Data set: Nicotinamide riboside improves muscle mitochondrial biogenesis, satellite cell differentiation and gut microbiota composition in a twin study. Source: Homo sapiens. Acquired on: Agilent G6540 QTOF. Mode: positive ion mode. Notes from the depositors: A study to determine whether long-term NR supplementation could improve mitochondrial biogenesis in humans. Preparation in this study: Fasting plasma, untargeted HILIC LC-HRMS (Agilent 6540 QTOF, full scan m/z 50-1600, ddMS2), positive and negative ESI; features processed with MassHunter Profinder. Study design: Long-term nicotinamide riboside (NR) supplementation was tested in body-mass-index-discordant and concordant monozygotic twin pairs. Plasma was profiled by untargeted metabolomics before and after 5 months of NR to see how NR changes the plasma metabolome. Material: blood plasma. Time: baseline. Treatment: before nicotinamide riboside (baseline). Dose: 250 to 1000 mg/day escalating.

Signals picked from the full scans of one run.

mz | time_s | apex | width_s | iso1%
1194.821 | 25 | 5.2e3 | 2 | -
515.414 | 26 | 1.4e6 | 2 | 32
532.441 | 26 | 1.3e6 | 2 | 32
663.455 | 26 | 1.2e6 | 2 | 44
604.461 | 26 | 5.9e4 | 2 | 40
537.396 | 26 | 5.8e4 | 2 | 34
553.369 | 26 | 2.7e4 | 3 | 34
329.215 | 26 | 2.3e4 | 2 | 19
621.311 | 26 | 1.9e4 | 2 | -
707.492 | 26 | 1.4e4 | 2 | 69
499.436 | 26 | 1.3e4 | 2 | -
560.467 | 26 | 1.3e4 | 3 | -
647.458 | 26 | 1.2e4 | 3 | 50
607.391 | 26 | 1.1e4 | 2 | -
750.407 | 26 | 7.2e3 | 2 | -
680.481 | 26 | 6.6e3 | 2 | -
721.507 | 26 | 5.5e3 | 2 | -
347.226 | 26 | 3.7e3 | 2 | -
752.406 | 26 | 3.6e3 | 2 | -
501.397 | 26 | 2.7e3 | 4 | -
143.016 | 26 | 2.6e3 | 2 | -
431.179 | 26 | 5.3e4 | 2 | 27
531.408 | 26 | 5.0e4 | 2 | -
570.442 | 26 | 3.4e4 | 2 | 42
429.373 | 26 | 3.0e4 | 3 | -
566.411 | 26 | 1.9e4 | 2 | -
637.306 | 26 | 1.6e4 | 2 | -
654.331 | 26 | 1.5e4 | 2 | 34
473.318 | 26 | 1.5e4 | 2 | -
567.417 | 26 | 1.3e4 | 3 | -
565.404 | 26 | 1.3e4 | 2 | -
549.408 | 26 | 1.2e4 | 3 | -
550.414 | 26 | 1.2e4 | 2 | -
445.367 | 26 | 9.6e3 | 2 | -
583.414 | 26 | 7.8e3 | 2 | -
391.285 | 26 | 2.7e3 | 4 | -
419.316 | 26 | 2.6e3 | 4 | -
338.342 | 27 | 7.6e5 | 2 | 23
551.424 | 27 | 7.8e4 | 2 | 48
226.181 | 27 | 5.0e4 | 2 | -
228.196 | 27 | 4.7e4 | 3 | 15
430.380 | 27 | 4.5e4 | 3 | 38
675.676 | 27 | 4.5e4 | 2 | -
244.191 | 27 | 2.1e4 | 3 | 14
742.400 | 27 | 1.9e4 | 2 | 43
366.373 | 27 | 8.5e3 | 4 | -
208.169 | 27 | 7.9e3 | 2 | -
728.384 | 27 | 7.5e3 | 2 | -
369.350 | 27 | 7.0e3 | 2 | -
530.310 | 27 | 4.6e3 | 2 | -
643.528 | 27 | 3.6e3 | 2 | -
896.296 | 27 | 3.1e3 | 2 | -
639.188 | 27 | 3.0e3 | 3 | -
630.327 | 27 | 2.9e3 | 2 | -
568.298 | 27 | 2.5e6 | 2 | 27
585.272 | 27 | 2.2e6 | 2 | 36
299.140 | 27 | 1.5e5 | 2 | 18
640.319 | 27 | 1.5e5 | 2 | 28
584.264 | 27 | 1.2e5 | 4 | -
816.423 | 27 | 7.0e4 | 3 | 38
392.192 | 27 | 6.7e4 | 2 | 18
577.483 | 27 | 6.3e4 | 3 | 37
575.467 | 27 | 4.4e4 | 2 | 39
622.308 | 27 | 4.3e4 | 2 | 31
281.248 | 27 | 3.6e4 | 2 | 21
581.240 | 27 | 3.5e4 | 2 | 49
583.255 | 27 | 3.0e4 | 2 | -
336.326 | 27 | 2.8e4 | 2 | 25
595.494 | 27 | 2.8e4 | 3 | 41
279.232 | 27 | 2.3e4 | 2 | 18
579.497 | 27 | 1.9e4 | 2 | 36
299.259 | 27 | 1.9e4 | 3 | -
714.369 | 27 | 1.9e4 | 2 | 41
593.478 | 27 | 1.7e4 | 3 | 35
595.307 | 27 | 1.7e4 | 2 | 34
352.321 | 27 | 1.4e4 | 2 | 20
436.219 | 27 | 1.3e4 | 2 | -
589.226 | 27 | 1.2e4 | 2 | -
283.108 | 27 | 1.1e4 | 2 | -
573.453 | 27 | 1.1e4 | 2 | 47
557.455 | 27 | 1.0e4 | 3 | 34
464.213 | 27 | 9.4e3 | 2 | -
524.273 | 27 | 9.1e3 | 2 | -
354.337 | 27 | 8.7e3 | 2 | -
591.462 | 27 | 8.3e3 | 3 | -
619.495 | 27 | 7.7e3 | 3 | -
386.218 | 27 | 7.1e3 | 2 | -
177.055 | 27 | 6.7e3 | 3 | -
694.329 | 27 | 6.4e3 | 2 | -
888.445 | 27 | 6.2e3 | 2 | -
450.233 | 27 | 6.1e3 | 2 | -
1223.452 | 27 | 5.9e3 | 2 | 63
223.097 | 27 | 5.9e3 | 3 | -
312.159 | 27 | 5.8e3 | 4 | -
334.311 | 27 | 5.7e3 | 3 | -
475.298 | 27 | 5.4e3 | 5 | 35
623.227 | 27 | 4.7e3 | 2 | 32
712.339 | 27 | 4.5e3 | 2 | -
523.433 | 27 | 4.2e3 | 2 | -
401.342 | 27 | 3.9e3 | 2 | -
401.268 | 27 | 3.7e3 | 2 | -
589.448 | 27 | 3.6e3 | 3 | -
405.373 | 27 | 3.5e3 | 2 | -
149.023 | 27 | 3.0e3 | 3 | -
368.315 | 27 | 2.8e3 | 3 | -
397.237 | 27 | 2.8e3 | 2 | -
870.432 | 27 | 2.7e3 | 2 | -
611.497 | 27 | 2.7e3 | 2 | -
613.426 | 27 | 2.6e3 | 2 | -
399.252 | 27 | 2.6e3 | 2 | -
320.171 | 28 | 8.2e4 | 2 | 15
286.144 | 28 | 5.5e4 | 2 | 20
198.186 | 28 | 2.1e4 | 2 | -
521.420 | 28 | 1.4e4 | 3 | 31
424.364 | 28 | 1.0e4 | 3 | 28
297.243 | 28 | 9.4e3 | 4 | 19
295.227 | 28 | 9.1e3 | 3 | -
380.337 | 28 | 7.4e3 | 3 | 27
519.406 | 28 | 6.9e3 | 2 | 37
326.306 | 28 | 6.4e3 | 2 | -
469.391 | 28 | 6.2e3 | 4 | -
573.335 | 28 | 5.7e3 | 2 | 49
617.476 | 28 | 5.6e3 | 2 | 47
496.275 | 28 | 4.9e3 | 2 | -
99.044 | 28 | 4.9e3 | 2 | -
639.530 | 28 | 4.7e3 | 2 | -
641.544 | 28 | 3.6e3 | 2 | -
313.237 | 28 | 3.6e3 | 2 | -
607.252 | 28 | 3.5e3 | 4 | 44
633.451 | 28 | 3.5e3 | 2 | 44
635.468 | 28 | 3.2e3 | 2 | -
315.253 | 28 | 3.1e3 | 2 | -
491.373 | 28 | 3.1e3 | 3 | -
277.216 | 28 | 3.1e3 | 3 | -
541.295 | 28 | 3.0e3 | 2 | -
465.359 | 28 | 2.9e3 | 2 | -
367.285 | 28 | 2.9e3 | 4 | -
474.271 | 28 | 2.8e3 | 3 | -
227.180 | 28 | 2.5e3 | 4 | -
315.134 | 29 | 2.3e4 | 4 | 18
415.212 | 29 | 1.6e4 | 2 | -
183.078 | 29 | 1.3e4 | 2 | -
432.238 | 29 | 1.1e4 | 2 | -
324.203 | 29 | 8.6e3 | 2 | -
468.389 | 29 | 8.4e3 | 4 | -
512.416 | 29 | 7.3e3 | 4 | -
698.360 | 29 | 5.4e3 | 3 | 42
315.195 | 29 | 5.1e3 | 2 | -
672.377 | 29 | 4.9e3 | 2 | -
417.336 | 29 | 3.8e3 | 2 | -
601.267 | 29 | 3.5e3 | 2 | -
600.466 | 29 | 2.8e3 | 5 | -
387.193 | 29 | 7.8e4 | 2 | 21
431.315 | 29 | 1.7e4 | 3 | 33
200.165 | 29 | 1.5e4 | 2 | -
109.101 | 29 | 6.2e3 | 2 | -
127.111 | 29 | 5.3e3 | 2 | -
760.429 | 29 | 4.9e3 | 2 | -
445.247 | 29 | 4.0e3 | 2 | -
804.458 | 29 | 3.9e3 | 2 | -
512.271 | 29 | 3.3e3 | 6 | -
207.159 | 30 | 1.2e5 | 2 | -
224.186 | 30 | 2.2e4 | 2 | 14
131.107 | 30 | 1.4e4 | 2 | -
73.065 | 30 | 1.1e4 | 2 | -
338.182 | 30 | 9.8e3 | 2 | 15
447.310 | 30 | 5.2e3 | 2 | 31
445.295 | 30 | 4.7e3 | 2 | -
406.208 | 30 | 4.5e3 | 2 | -
551.154 | 30 | 3.2e3 | 2 | -
563.214 | 30 | 3.0e3 | 2 | -
165.127 | 30 | 2.8e3 | 2 | -
514.286 | 30 | 8.7e4 | 2 | 26
182.058 | 30 | 1.6e4 | 2 | -
655.317 | 30 | 1.5e4 | 2 | 37
165.031 | 30 | 1.0e4 | 2 | -
762.413 | 30 | 6.8e3 | 2 | -
322.185 | 30 | 4.2e3 | 2 | -
591.317 | 30 | 4.2e3 | 2 | -
266.160 | 31 | 3.6e4 | 2 | -
249.134 | 31 | 3.3e4 | 2 | -
547.220 | 31 | 1.1e4 | 3 | 38
575.314 | 31 | 3.4e3 | 3 | 44
301.119 | 32 | 1.0e4 | 4 | 20
136.112 | 32 | 5.8e3 | 13 | -
452.213 | 32 | 3.7e3 | 2 | -
433.329 | 32 | 3.0e3 | 4 | -
284.330 | 32 | 2.8e3 | 2 | -
240.145 | 32 | 6.0e3 | 2 | -
396.223 | 32 | 5.1e3 | 2 | -
111.117 | 32 | 3.5e3 | 3 | -
615.246 | 32 | 2.8e3 | 3 | 50
195.088 | 33 | 7.8e4 | 2 | 10
289.119 | 33 | 1.7e4 | 2 | -
338.181 | 33 | 7.7e3 | 2 | -
257.222 | 33 | 6.5e3 | 5 | -
205.098 | 33 | 4.0e3 | 3 | -
193.144 | 33 | 3.3e3 | 2 | -
630.208 | 33 | 2.7e3 | 2 | -
198.053 | 33 | 4.5e4 | 2 | -
181.026 | 33 | 2.8e4 | 2 | -
363.218 | 33 | 2.0e4 | 2 | 24
225.064 | 33 | 8.6e3 | 2 | -
223.097 | 33 | 7.7e3 | 4 | -
370.208 | 33 | 6.6e3 | 2 | -
257.224 | 33 | 4.6e3 | 3 | -
197.129 | 33 | 4.2e3 | 2 | -
146.064 | 34 | 5.6e4 | 2 | -
595.349 | 34 | 4.7e3 | 2 | -
319.129 | 34 | 4.3e3 | 2 | -
202.086 | 34 | 3.5e3 | 2 | -
251.140 | 34 | 2.7e3 | 7 | -
442.162 | 35 | 1.3e4 | 3 | 26
597.365 | 35 | 9.4e3 | 2 | 45
294.111 | 35 | 4.4e3 | 2 | -
208.098 | 35 | 3.7e3 | 2 | -
114.092 | 35 | 2.5e6 | 2 | 6
227.177 | 35 | 2.8e5 | 2 | -
69.070 | 35 | 5.4e3 | 2 | -
79.054 | 35 | 4.7e3 | 2 | -
478.199 | 35 | 4.0e3 | 2 | -
776.541 | 35 | 3.7e3 | 3 | 54
647.236 | 35 | 3.3e3 | 6 | 50
237.124 | 35 | 3.1e3 | 2 | -
220.147 | 36 | 7.0e3 | 2 | -
210.222 | 36 | 5.4e3 | 2 | -
582.248 | 36 | 3.4e3 | 3 | -
331.129 | 36 | 2.6e3 | 3 | -
583.257 | 37 | 7.7e4 | 2 | -
333.145 | 37 | 4.6e4 | 4 | 18
158.118 | 37 | 1.1e4 | 3 | -
349.140 | 37 | 7.3e3 | 2 | 21
140.107 | 37 | 3.2e3 | 2 | -
1167.522 | 37 | 3.0e3 | 4 | 77
581.239 | 37 | 3.0e3 | 3 | -
284.171 | 37 | 1.1e4 | 2 | -
267.145 | 37 | 1.0e4 | 2 | -
132.102 | 37 | 2.9e3 | 4 | -
460.276 | 38 | 1.6e4 | 2 | 22
228.196 | 38 | 3.7e3 | 2 | -
631.241 | 38 | 3.1e3 | 3 | 34
665.247 | 38 | 7.2e4 | 3 | 35
166.159 | 38 | 9.2e3 | 2 | -
144.102 | 38 | 7.3e3 | 2 | -
144.175 | 38 | 6.8e3 | 2 | -
471.176 | 38 | 3.8e3 | 2 | -
649.250 | 38 | 3.3e3 | 3 | 31
709.285 | 38 | 3.3e3 | 3 | 47
146.980 | 38 | 3.1e3 | 5 | -
167.071 | 38 | 3.0e3 | 2 | -
874.668 | 39 | 2.1e4 | 2 | 50
876.683 | 39 | 2.0e4 | 2 | 50
878.697 | 39 | 1.1e4 | 2 | 40
181.072 | 39 | 1.1e4 | 2 | -
902.698 | 39 | 6.6e3 | 2 | 50
538.482 | 39 | 6.4e3 | 2 | -
873.655 | 39 | 6.4e3 | 2 | -
900.684 | 39 | 6.1e3 | 2 | 46
184.206 | 39 | 3.2e3 | 4 | -
599.250 | 39 | 2.8e3 | 4 | 36
818.607 | 40 | 3.6e5 | 2 | 49
790.576 | 40 | 3.0e5 | 2 | 49
816.591 | 40 | 9.9e4 | 2 | 49
854.570 | 40 | 8.6e4 | 2 | 52
862.632 | 40 | 3.8e4 | 2 | 59
894.601 | 40 | 3.3e4 | 2 | 53
846.636 | 40 | 3.3e4 | 3 | 51
848.648 | 40 | 3.2e4 | 2 | -
852.554 | 40 | 2.7e4 | 2 | 53
860.615 | 40 | 2.5e4 | 2 | 51
878.570 | 40 | 2.2e4 | 2 | 62
850.665 | 40 | 2.0e4 | 4 | 45
844.620 | 40 | 1.7e4 | 2 | -
858.597 | 40 | 1.5e4 | 2 | -
880.582 | 40 | 1.3e4 | 2 | 46
842.605 | 40 | 8.2e3 | 2 | 41
228.232 | 40 | 7.6e3 | 3 | -
834.601 | 40 | 1.2e6 | 2 | 49
832.585 | 40 | 4.8e5 | 2 | 53
794.605 | 40 | 4.7e5 | 2 | -
792.591 | 40 | 4.5e5 | 2 | 50
766.575 | 40 | 3.8e5 | 2 | 47
830.569 | 40 | 1.3e5 | 2 | 48
764.559 | 40 | 1.2e5 | 2 | 46
130.159 | 40 | 3.3e4 | 2 | -
828.553 | 40 | 2.1e4 | 2 | 51
1558.157 | 40 | 5.2e3 | 3 | -
806.569 | 41 | 3.8e6 | 2 | 49
808.583 | 41 | 2.0e6 | 2 | 41
810.599 | 41 | 9.8e5 | 2 | 43
768.587 | 41 | 2.0e5 | 2 | 38
1588.128 | 41 | 1.7e5 | 2 | 82
804.553 | 41 | 1.5e5 | 2 | 47
1574.149 | 41 | 2.7e4 | 4 | 79
1577.157 | 41 | 1.6e4 | 2 | -
1549.137 | 41 | 9.8e3 | 3 | 127
782.568 | 41 | 2.3e6 | 2 | 45
780.554 | 41 | 2.0e6 | 2 | 47
784.584 | 41 | 1.5e6 | 3 | 42
1564.130 | 41 | 1.7e5 | 2 | 84
1562.113 | 41 | 8.5e4 | 2 | 85
742.573 | 41 | 5.7e4 | 2 | 43
778.539 | 41 | 5.4e4 | 2 | 47
1561.102 | 41 | 2.9e4 | 2 | -
800.610 | 41 | 6.4e3 | 2 | -
1524.125 | 41 | 6.0e3 | 2 | 92
428.371 | 41 | 5.6e3 | 2 | -
125.000 | 41 | 5.3e3 | 4 | -
1581.171 | 41 | 5.1e3 | 2 | -
740.555 | 41 | 4.0e3 | 3 | 46
472.340 | 41 | 3.0e3 | 2 | -
758.571 | 42 | 5.0e6 | 3 | 46
786.600 | 42 | 1.2e6 | 3 | 43
756.556 | 42 | 3.9e5 | 2 | 45
1516.136 | 42 | 2.2e5 | 2 | 89
1540.133 | 42 | 1.8e5 | 2 | 76
1519.152 | 42 | 1.1e5 | 2 | 49
1538.119 | 42 | 1.1e5 | 2 | 90
772.586 | 42 | 9.8e4 | 2 | 43
1545.168 | 42 | 9.1e4 | 2 | 61
754.539 | 42 | 3.6e4 | 2 | 42
1514.118 | 42 | 3.4e4 | 2 | 85
184.074 | 42 | 2.8e4 | 4 | 6
426.357 | 42 | 2.4e4 | 2 | 30
775.600 | 42 | 1.0e4 | 2 | -
1537.107 | 42 | 1.0e4 | 2 | -
1512.103 | 42 | 9.4e3 | 2 | 79
1532.153 | 42 | 7.8e3 | 2 | -
718.570 | 42 | 7.4e3 | 4 | -
1503.132 | 42 | 5.2e3 | 3 | 129
716.557 | 42 | 4.8e3 | 4 | 38
1500.128 | 42 | 3.8e3 | 2 | 69
732.555 | 43 | 2.0e5 | 2 | 40
730.540 | 43 | 1.1e5 | 2 | 42
706.539 | 43 | 3.3e4 | 2 | 42
195.123 | 43 | 2.8e4 | 3 | 10
400.343 | 43 | 2.0e4 | 2 | 24
1490.117 | 43 | 1.9e4 | 2 | 73
398.327 | 43 | 1.8e4 | 3 | 30
747.578 | 43 | 1.7e4 | 2 | -
704.524 | 43 | 1.4e4 | 2 | 37
1488.102 | 43 | 9.8e3 | 2 | 95
396.311 | 43 | 7.9e3 | 2 | -
422.327 | 43 | 5.3e3 | 2 | 21
212.149 | 43 | 5.1e3 | 4 | -
425.347 | 43 | 3.3e3 | 2 | -
384.310 | 43 | 3.0e3 | 2 | -
370.296 | 43 | 1.8e5 | 2 | 21
358.296 | 43 | 1.0e5 | 2 | 22
185.129 | 43 | 5.5e4 | 2 | 12
392.280 | 43 | 3.6e4 | 2 | 30
372.310 | 43 | 3.1e4 | 2 | 19
750.543 | 43 | 2.8e4 | 3 | 45
394.295 | 43 | 1.1e4 | 2 | 23
678.508 | 43 | 7.5e3 | 2 | 46
122.096 | 43 | 6.7e3 | 13 | -
1508.105 | 43 | 5.4e3 | 2 | 80
416.317 | 43 | 4.6e3 | 2 | -
1534.122 | 43 | 4.5e3 | 3 | 80
126.091 | 43 | 3.0e3 | 2 | -
585.272 | 44 | 1.4e5 | 2 | 32
368.280 | 44 | 8.9e4 | 2 | 22
356.280 | 44 | 3.8e4 | 3 | 21
1342.835 | 44 | 2.7e4 | 2 | 81
722.513 | 44 | 1.2e4 | 2 | 49
724.527 | 44 | 1.2e4 | 2 | 46
1366.831 | 44 | 1.1e4 | 2 | 79
1370.862 | 44 | 8.7e3 | 2 | 66
795.602 | 44 | 8.7e3 | 6 | -
1390.834 | 44 | 7.7e3 | 2 | 84
1364.819 | 44 | 7.3e3 | 2 | 84
583.255 | 44 | 6.3e3 | 2 | -
151.096 | 44 | 6.2e3 | 3 | -
570.310 | 44 | 4.4e3 | 2 | -
581.240 | 44 | 4.1e3 | 2 | -
184.170 | 44 | 1.8e4 | 2 | -
414.336 | 44 | 1.7e4 | 2 | 31
114.091 | 44 | 9.1e3 | 7 | -
726.540 | 44 | 4.2e3 | 4 | 45
174.149 | 44 | 4.1e3 | 2 | -
136.112 | 44 | 3.9e3 | 5 | -
142.159 | 44 | 3.6e3 | 2 | -
344.280 | 45 | 1.4e5 | 2 | 21
366.264 | 45 | 3.4e4 | 2 | 23
776.577 | 45 | 1.3e4 | 3 | 46
342.265 | 46 | 1.6e5 | 2 | 20
775.574 | 46 | 7.9e3 | 3 | -
740.525 | 46 | 4.2e3 | 3 | -
138.128 | 46 | 5.1e3 | 2 | -
330.264 | 47 | 1.3e4 | 5 | 19
124.087 | 47 | 3.8e3 | 24 | -
340.249 | 48 | 2.0e4 | 3 | 21
125.107 | 48 | 2.7e3 | 7 | -
284.295 | 48 | 3.2e3 | 19 | -
328.248 | 49 | 4.8e4 | 4 | 20
316.249 | 49 | 4.9e5 | 4 | 17
153.066 | 49 | 7.2e4 | 4 | 8
438.379 | 49 | 4.7e3 | 155 | -
764.535 | 49 | 4.1e3 | 4 | 55
257.175 | 49 | 2.8e3 | 4 | -
